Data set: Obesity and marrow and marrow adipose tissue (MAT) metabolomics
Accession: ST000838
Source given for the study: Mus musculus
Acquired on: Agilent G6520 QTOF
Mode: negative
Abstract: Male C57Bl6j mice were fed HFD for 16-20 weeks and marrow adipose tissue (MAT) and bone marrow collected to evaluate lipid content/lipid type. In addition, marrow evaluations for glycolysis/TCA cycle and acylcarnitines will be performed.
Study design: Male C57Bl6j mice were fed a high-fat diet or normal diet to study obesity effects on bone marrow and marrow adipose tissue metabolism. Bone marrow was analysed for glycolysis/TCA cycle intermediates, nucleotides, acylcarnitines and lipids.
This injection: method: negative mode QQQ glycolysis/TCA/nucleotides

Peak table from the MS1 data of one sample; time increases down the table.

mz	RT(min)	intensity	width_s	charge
636.359	17.50	9.3e2	8	-
528.287	17.50	7.7e2	6	-
663.350	17.51	1.4e3	46	-
532.316	17.51	1.2e3	96	-
474.261	17.51	1.1e3	12	-
519.282	17.51	1.1e3	29	-
475.286	17.51	9.8e2	14	-
421.229	17.51	9.8e2	11	-
346.099	17.51	9.7e2	31	-
431.184	17.51	8.1e2	24	-
460.239	17.53	1.3e3	25	-
155.949	17.53	1.1e3	69	-
346.095	17.53	9.4e2	22	-
458.227	17.55	1.1e3	11	-
173.044	17.55	1.1e3	5	-
289.101	17.55	9.3e2	15	-
374.147	17.55	7.4e2	39	-
446.243	17.56	1.4e3	17	-
235.927	17.58	8.7e2	27	-
404.999	17.58	8.4e2	17	-
333.115	17.58	8.1e2	8	-
276.054	17.60	1.3e3	20	-
380.976	17.60	8.7e2	15	-
275.107	17.60	7.8e2	14	-
329.027	17.60	7.8e2	12	-
377.093	17.60	7.5e2	13	-
477.273	17.61	1.2e3	28	-
390.134	17.61	1.2e3	19	-
338.902	17.61	1.2e3	70	-
500.271	17.61	9.5e2	42	-
360.145	17.61	8.7e2	21	-
331.923	17.61	8.0e2	44	-
329.098	17.63	1.5e3	31	-
317.095	17.63	1.3e3	13	-
419.216	17.63	1.3e3	32	-
304.065	17.63	1.3e3	10	-
664.340	17.63	1.0e3	40	-
276.936	17.63	9.8e2	37	-
506.304	17.63	9.3e2	24	-
332.920	17.65	1.4e3	160	-
617.351	17.65	8.3e2	37	-
506.293	17.65	7.9e2	14	-
548.244	17.65	7.4e2	12	-
474.255	17.66	1.2e3	22	-
421.225	17.66	1.1e3	16	-
209.066	17.66	9.8e2	20	-
291.099	17.66	9.4e2	14	-
281.253	17.68	7.5e2	48	-
636.357	17.70	8.5e2	11	-
753.383	17.70	7.8e2	33	1
367.893	17.71	8.7e2	15	-
195.995	17.71	8.0e2	7	-
332.143	17.71	7.5e2	8	-
485.276	17.73	9.3e2	11	-
581.356	17.73	7.7e2	13	-
419.220	17.76	1.0e3	9	-
475.290	17.76	9.1e2	11	-
156.945	17.78	8.9e2	13	-
259.821	17.80	1.2e3	70	-
264.045	17.81	1.4e3	6	-
188.985	17.81	1.2e3	15	-
130.996	17.81	8.6e2	12	-
272.886	17.83	1.5e3	12	-
445.260	17.83	1.2e3	11	-
426.889	17.83	1.1e3	6	-
238.982	17.83	9.7e2	54	-
356.995	17.83	9.7e2	7	-
387.010	17.83	8.4e2	7	-
119.017	17.85	1.4e3	9	-
118.944	17.85	1.2e3	9	-
265.145	17.85	1.2e3	9	-
356.999	17.85	1.1e3	63	-
291.028	17.85	1.1e3	9	-
397.867	17.85	8.4e2	7	-
491.278	17.86	9.4e2	5	-
193.056	17.86	8.2e2	10	-
421.229	17.88	9.9e2	20	-
546.312	17.91	9.1e2	14	-
348.907	17.93	1.5e3	10	-
212.933	17.93	1.5e3	11	-
418.237	17.93	1.2e3	29	-
195.036	17.93	1.1e3	70	-
459.311	17.93	7.9e2	8	-
177.042	17.94	9.6e2	19	-
332.143	17.96	9.0e2	11	-
252.979	17.96	8.9e2	6	-
269.946	17.96	8.9e2	7	-
432.270	17.96	7.8e2	33	-
317.100	17.98	1.2e3	13	-
419.216	17.98	1.1e3	10	-
546.320	17.98	1.0e3	43	-
543.291	17.98	1.0e3	7	-
209.064	17.98	9.3e2	20	-
291.101	17.98	9.3e2	18	-
197.963	17.98	8.5e2	21	-
516.288	17.99	1.1e3	14	-
360.144	17.99	9.3e2	6	-
500.279	17.99	9.1e2	5	-
475.292	17.99	8.6e2	14	-
445.248	18.01	1.3e3	24	-
341.037	18.01	1.3e3	148	-
579.329	18.01	9.4e2	9	-
417.188	18.01	8.1e2	9	-
531.305	18.03	1.4e3	53	-
389.125	18.03	1.3e3	24	-
491.275	18.03	1.1e3	12	-
460.236	18.04	1.3e3	33	-
119.020	18.04	1.2e3	19	-
235.925	18.04	9.8e2	76	-
250.048	18.04	7.7e2	9	-
446.243	18.06	1.6e3	57	-
332.920	18.06	1.4e3	33	-
365.900	18.06	1.3e3	7	-
697.355	18.06	1.3e3	137	-
317.096	18.06	1.3e3	15	-
253.018	18.06	1.2e3	9	-
445.242	18.06	1.1e3	10	-
421.222	18.06	9.9e2	8	-
346.099	18.06	9.8e2	17	-
420.231	18.06	9.5e2	25	-
132.871	18.06	8.6e2	33	-
528.292	18.06	8.3e2	12	-
390.258	18.08	1.1e3	41	-
558.328	18.08	9.2e2	13	-
271.941	18.09	8.5e2	25	-
348.900	18.11	1.2e3	9	-
156.948	18.11	9.4e2	8	-
208.073	18.11	7.9e2	26	-
519.284	18.13	8.7e2	11	-
272.888	18.13	8.5e2	14	-
458.226	18.14	9.3e2	43	-
518.288	18.14	8.9e2	32	-
401.203	18.14	8.2e2	32	-
474.849	18.14	8.1e2	96	-
591.326	18.14	7.7e2	18	-
419.218	18.16	1.4e3	9	-
516.288	18.16	1.0e3	5	-
259.819	18.16	9.3e2	18	-
328.963	18.16	8.1e2	32	-
417.188	18.16	7.9e2	24	-
325.176	18.16	7.9e2	14	-
450.309	18.16	7.8e2	18	-
638.335	18.16	7.4e2	10	-
293.896	18.18	1.3e3	21	-
474.253	18.18	1.1e3	9	-
390.131	18.18	1.1e3	71	-
460.244	18.18	9.8e2	8	-
209.069	18.18	9.7e2	29	-
565.271	18.18	7.6e2	13	-
338.901	18.19	1.2e3	31	-
352.862	18.19	1.0e3	96	-
699.361	18.19	1.0e3	51	1
431.184	18.19	9.5e2	8	-
403.191	18.19	9.0e2	40	-
636.361	18.19	8.2e2	46	-
177.040	18.19	7.8e2	12	-
367.897	18.19	7.7e2	15	-
531.297	18.21	1.5e3	6	-
212.933	18.21	1.3e3	10	-
621.326	18.21	8.2e2	23	-
447.270	18.23	1.2e3	9	-
500.267	18.23	8.3e2	15	-
491.274	18.24	1.3e3	20	-
514.295	18.24	1.3e3	40	-
348.890	18.24	1.2e3	7	-
372.140	18.24	9.2e2	60	-
419.227	18.26	1.1e3	8	-
579.332	18.26	1.1e3	9	-
545.300	18.28	1.2e3	15	-
212.935	18.28	1.1e3	10	-
408.289	18.29	1.0e3	33	-
419.035	18.31	1.4e3	9	-
248.047	18.31	1.2e3	48	-
421.043	18.31	9.6e2	10	-
404.012	18.31	8.7e2	15	-
673.348	18.33	1.4e3	87	-
275.110	18.33	8.3e2	39	-
459.310	18.34	1.3e3	10	-
177.042	18.34	8.8e2	6	-
528.291	18.34	8.0e2	8	-
664.344	18.36	9.6e2	34	-
253.020	18.38	1.3e3	12	-
516.293	18.38	1.1e3	15	-
518.290	18.38	8.6e2	13	-
420.226	18.38	7.6e2	21	-
326.027	18.39	1.4e3	31	-
474.259	18.39	1.2e3	35	-
544.305	18.39	1.0e3	83	-
665.339	18.39	8.8e2	28	-
177.038	18.41	1.0e3	13	-
558.322	18.41	8.1e2	17	-
276.053	18.43	1.4e3	87	-
260.923	18.43	1.2e3	45	-
389.127	18.44	1.5e3	68	-
446.239	18.44	1.5e3	11	-
447.274	18.44	1.3e3	21	-
516.288	18.44	1.2e3	15	-
506.297	18.44	9.7e2	46	-
617.350	18.44	9.4e2	44	-
367.069	18.44	8.9e2	27	-
367.889	18.44	8.3e2	10	-
332.919	18.46	1.5e3	28	-
112.939	18.46	1.2e3	13	-
445.242	18.46	1.1e3	5	-
403.000	18.48	1.5e3	148	-
317.098	18.48	1.2e3	13	-
545.292	18.48	9.4e2	14	-
556.335	18.48	8.0e2	72	-
765.348	18.48	7.8e2	36	-
485.270	18.49	1.3e3	58	-
234.803	18.49	8.7e2	7	-
240.874	18.49	8.5e2	16	-
334.819	18.51	1.6e3	15	-
260.838	18.51	1.5e3	16	-
254.840	18.51	1.3e3	7	-
182.862	18.51	1.3e3	16	-
252.843	18.51	1.2e3	15	-
240.872	18.51	1.1e3	16	-
348.097	18.51	7.6e2	5	-
177.863	18.52	1.6e3	13	-
333.816	18.52	1.5e3	10	-
176.861	18.52	1.5e3	12	-
254.841	18.52	1.3e3	12	-
337.811	18.52	1.1e3	13	-
431.187	18.52	1.1e3	20	-
332.817	18.52	1.1e3	12	-
330.820	18.52	1.1e3	12	-
500.276	18.52	8.9e2	10	-
565.278	18.52	8.1e2	10	-
182.860	18.54	1.6e3	13	-
174.862	18.54	1.5e3	13	-
179.861	18.54	1.3e3	13	-
543.297	18.54	1.1e3	24	-
408.286	18.54	9.6e2	21	-
449.294	18.56	1.6e3	307	-
348.882	18.56	1.3e3	24	-
162.892	18.56	1.0e3	10	-
177.043	18.56	9.2e2	36	-
360.148	18.56	8.0e2	8	-
377.092	18.56	7.6e2	31	-
335.812	18.57	1.3e3	15	-
514.292	18.57	9.9e2	8	-
432.266	18.57	8.5e2	17	-
621.330	18.57	7.9e2	8	-
486.261	18.59	1.4e3	9	-
442.871	18.59	1.2e3	155	-
401.201	18.59	1.1e3	59	-
431.179	18.59	9.5e2	8	-
253.016	18.61	1.2e3	8	-
445.248	18.61	9.5e2	6	-
289.101	18.61	8.7e2	13	-
197.000	18.61	8.1e2	56	-
500.265	18.61	7.7e2	6	-
208.073	18.62	7.8e2	65	-
357.001	18.62	7.5e2	10	-
233.061	18.64	1.1e3	10	-
156.946	18.64	9.9e2	46	-
405.001	18.64	7.7e2	36	-
291.099	18.66	1.0e3	15	-
421.227	18.66	9.5e2	10	-
435.284	18.66	8.4e2	7	1
419.216	18.67	1.4e3	42	-
290.073	18.67	8.0e2	9	-
294.893	18.69	1.2e3	106	-
331.923	18.69	9.7e2	52	-
699.353	18.69	9.0e2	6	-
448.269	18.69	7.5e2	21	-
581.357	18.71	9.7e2	7	-
447.268	18.72	1.3e3	8	-
132.870	18.72	1.0e3	68	-
367.893	18.72	1.0e3	24	-
391.125	18.72	7.6e2	15	-
214.917	18.74	1.0e3	81	-
431.185	18.74	9.6e2	22	-
518.291	18.74	8.4e2	18	-
474.252	18.76	1.2e3	12	-
368.890	18.76	7.9e2	7	-
420.235	18.77	9.4e2	11	-
636.363	18.77	8.7e2	31	-
367.071	18.77	8.3e2	13	-
459.307	18.77	7.9e2	7	-
375.182	18.79	8.7e2	36	-
192.072	18.79	8.2e2	35	-
446.239	18.82	1.4e3	12	-
119.018	18.82	1.4e3	112	-
516.288	18.82	1.3e3	15	-
491.270	18.82	1.3e3	17	-
348.885	18.82	1.1e3	11	-
500.270	18.82	9.5e2	8	-
434.300	18.84	1.4e3	168	-
665.337	18.84	1.1e3	93	-
374.147	18.84	8.0e2	26	-
491.277	18.86	1.4e3	33	-
421.222	18.86	9.4e2	16	-
543.301	18.86	8.3e2	7	-
317.098	18.87	1.5e3	10	-
637.352	18.87	1.4e3	14	-
445.248	18.87	1.2e3	13	-
372.138	18.87	1.1e3	71	-
356.998	18.87	9.5e2	30	-
238.982	18.87	7.5e2	19	-
416.273	18.89	1.1e3	84	-
753.384	18.89	7.4e2	82	-
380.911	18.91	8.2e2	86	-
326.025	18.92	1.6e3	17	-
531.306	18.92	1.5e3	32	-
697.355	18.92	1.3e3	208	1
332.922	18.92	1.2e3	8	-
681.346	18.92	9.0e2	9	-
459.314	18.92	7.8e2	13	-
679.382	18.92	7.7e2	6	-
765.351	18.92	7.5e2	40	-
403.184	18.94	9.5e2	20	-
440.876	18.94	7.8e2	10	-
477.269	18.96	1.2e3	69	-
291.104	18.96	8.7e2	6	-
581.362	18.97	9.7e2	13	-
519.279	18.97	9.7e2	8	1
293.894	18.99	1.4e3	85	-
418.233	18.99	1.3e3	72	-
664.341	18.99	9.7e2	43	-
348.882	19.01	1.2e3	14	-
196.996	19.01	8.3e2	13	-
417.188	19.01	7.5e2	15	-
390.256	19.04	1.2e3	71	-
755.381	19.04	7.6e2	126	1
338.900	19.06	1.5e3	70	-
431.187	19.06	1.1e3	10	-
408.285	19.06	1.1e3	28	-
248.049	19.06	8.3e2	10	-
360.140	19.06	8.1e2	10	-
528.296	19.09	8.9e2	35	-
332.134	19.09	8.7e2	9	-
380.908	19.09	7.9e2	24	-
485.267	19.11	1.3e3	23	-
209.066	19.11	1.0e3	165	-
543.296	19.11	9.9e2	42	-
681.356	19.11	9.2e2	16	-
405.001	19.11	8.1e2	13	-
607.362	19.11	7.4e2	16	-
419.221	19.12	1.4e3	9	-
331.925	19.12	1.0e3	12	-
272.891	19.12	9.3e2	33	-
546.321	19.12	9.3e2	9	-
415.181	19.12	8.6e2	21	-
348.100	19.12	8.3e2	14	-
390.135	19.14	1.2e3	17	-
447.267	19.14	1.2e3	13	-
289.099	19.14	9.6e2	13	-
459.312	19.14	9.2e2	14	-
605.348	19.15	1.1e3	91	-
511.284	19.15	8.4e2	19	-
445.240	19.17	1.4e3	19	-
617.354	19.17	9.0e2	13	-
491.273	19.19	1.5e3	22	-
474.257	19.19	1.4e3	4	-
326.027	19.20	1.3e3	10	-
390.131	19.20	1.3e3	39	-
460.239	19.20	1.3e3	49	-
299.822	19.20	1.1e3	40	-
195.036	19.20	9.2e2	15	-
318.069	19.20	8.9e2	10	-
391.126	19.20	8.0e2	14	-
334.146	19.20	7.7e2	9	-
519.285	19.22	1.0e3	59	-
621.326	19.22	9.4e2	46	-
636.357	19.22	8.3e2	11	-
698.359	19.22	7.5e2	14	-
358.160	19.24	9.3e2	53	-
477.262	19.24	9.1e2	7	-
329.927	19.24	9.0e2	23	-
500.274	19.24	8.8e2	22	-
253.015	19.25	1.5e3	26	-
261.061	19.29	1.4e3	47	-
421.224	19.29	1.0e3	31	-
238.982	19.29	7.5e2	43	-
418.233	19.30	1.4e3	42	-
360.146	19.30	1.0e3	33	-
485.270	19.32	1.3e3	99	-
579.334	19.32	1.3e3	41	-
506.301	19.32	1.2e3	16	-
415.188	19.32	9.9e2	10	-
404.997	19.32	8.4e2	55	-
528.300	19.32	8.0e2	10	-
211.936	19.34	1.2e3	6	-
518.288	19.34	8.3e2	29	-
289.100	19.35	9.8e2	6	-
401.202	19.35	9.6e2	35	-
272.888	19.37	1.3e3	22	-
346.094	19.37	1.1e3	11	-
173.078	19.37	8.1e2	38	-
434.299	19.39	1.3e3	66	-
375.187	19.39	7.8e2	13	-
285.103	19.39	7.4e2	9	-
135.896	19.40	8.0e2	41	-
397.869	19.42	9.5e2	128	-
367.068	19.42	8.1e2	22	-
464.273	19.44	1.3e3	157	-
514.295	19.44	1.2e3	71	-
329.929	19.44	9.8e2	20	-
